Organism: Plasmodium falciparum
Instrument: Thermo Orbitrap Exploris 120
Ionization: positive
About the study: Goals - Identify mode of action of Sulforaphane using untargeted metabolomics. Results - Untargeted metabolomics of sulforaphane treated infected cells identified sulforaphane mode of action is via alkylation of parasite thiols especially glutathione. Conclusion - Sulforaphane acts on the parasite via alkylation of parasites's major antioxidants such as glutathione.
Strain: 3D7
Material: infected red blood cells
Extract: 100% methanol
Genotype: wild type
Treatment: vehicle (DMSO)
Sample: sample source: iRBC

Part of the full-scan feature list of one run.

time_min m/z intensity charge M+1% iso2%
13.90 708.555 3.1e5 - - -
13.90 289.092 3.0e5 - - -
13.90 284.870 2.8e5 - - -
13.90 857.972 2.8e5 - - -
13.90 213.178 2.3e5 - - -
13.91 769.243 4.9e5 - - -
13.91 709.807 4.3e5 - - -
13.91 164.920 3.9e5 - - -
13.91 954.963 3.0e5 - - -
13.91 355.223 3.0e5 - - -
13.91 307.212 2.7e5 - - -
13.93 714.476 2.6e6 3 134 -
13.93 724.570 2.0e6 - - -
13.93 779.701 1.8e6 - - -
13.93 778.427 1.1e6 - - -
13.93 75.613 9.9e5 - - -
13.93 857.369 9.5e5 - - -
13.93 857.269 8.1e5 2 71 -
13.93 705.306 7.4e5 - - -
13.93 262.888 6.3e5 - - -
13.93 142.939 5.9e5 - - -
13.93 781.608 3.9e5 - - -
13.93 215.175 3.9e5 - - -
13.93 229.182 3.2e5 - - -
13.93 348.773 3.0e5 - - -
13.93 708.720 2.7e5 - - -
13.94 75.502 2.7e6 - - -
13.94 779.610 2.3e6 - - -
13.94 156.077 1.8e6 - - -
13.94 599.402 1.7e6 - - -
13.94 395.215 1.7e6 1 16 -
13.94 778.244 1.4e6 1 66 -
13.94 696.538 1.4e6 - - -
13.94 779.883 1.1e6 - - -
13.94 778.154 1.0e6 - - -
13.94 104.071 9.8e5 - - -
13.94 340.273 8.4e5 2 41 -
13.94 659.825 7.7e5 - - -
13.94 705.222 5.9e5 - - -
13.94 769.061 5.6e5 - - -
13.94 716.558 5.1e5 - - -
13.94 705.056 5.0e5 - - -
13.94 327.682 4.9e5 - - -
13.94 780.066 4.7e5 - - -
13.94 348.257 4.0e5 2 41 -
13.94 697.523 3.9e5 1 47 -
13.94 716.643 3.9e5 - - -
13.94 433.310 3.7e5 - - -
13.94 228.173 3.7e5 - - -
13.94 659.517 3.3e5 - - -
13.94 768.970 3.3e5 - - -
13.94 259.165 3.1e5 - - -
13.94 769.424 3.1e5 - - -
13.94 952.631 3.0e5 - - -
13.94 472.357 3.0e5 - - -
13.94 710.974 2.6e5 - - -
13.94 777.879 2.6e5 - - -
13.94 383.296 2.5e5 - - -
13.94 299.712 2.5e5 - - -
13.94 446.323 2.5e5 - - -
13.96 779.519 1.9e6 - - -
13.96 713.642 1.8e6 - - -
13.96 349.265 1.6e6 2 55 -
13.96 779.792 1.6e6 - - -
13.96 714.393 1.4e6 - - -
13.96 713.392 1.3e6 - - -
13.96 857.670 6.9e5 - - -
13.96 778.518 6.6e5 - - -
13.96 308.091 5.3e5 - - -
13.96 780.155 4.7e5 - - -
13.96 658.670 3.6e5 - - -
13.96 612.767 3.5e5 - - -
13.97 779.428 1.6e6 - - -
13.97 413.790 5.0e5 - - -
13.97 769.152 4.9e5 - - -
13.97 716.474 4.7e5 - - -
13.97 952.521 4.6e5 - - -
13.97 705.473 2.9e5 - - -
13.97 375.239 2.7e5 - - -
13.97 476.374 2.4e5 - - -
13.97 710.055 2.4e5 - - -
13.99 613.417 1.7e6 - - -
13.99 471.374 1.3e6 - - -
13.99 418.291 1.2e6 1 24 -
13.99 725.573 8.0e5 - - -
13.99 340.248 7.6e5 2 47 -
13.99 778.336 7.2e5 - - -
13.99 659.671 6.1e5 - - -
13.99 340.747 4.4e5 - - -
13.99 356.255 3.7e5 - - -
13.99 227.168 3.6e5 - - -
13.99 660.057 3.3e5 - - -
13.99 952.299 3.2e5 - - -
13.99 383.218 2.9e5 - - -
13.99 612.839 2.5e5 - - -
13.99 194.085 2.3e5 - - -
14.00 779.336 1.2e6 - - -
14.00 272.233 6.6e5 - - -
14.00 337.172 5.3e5 - - -
14.00 103.123 2.5e5 - - -
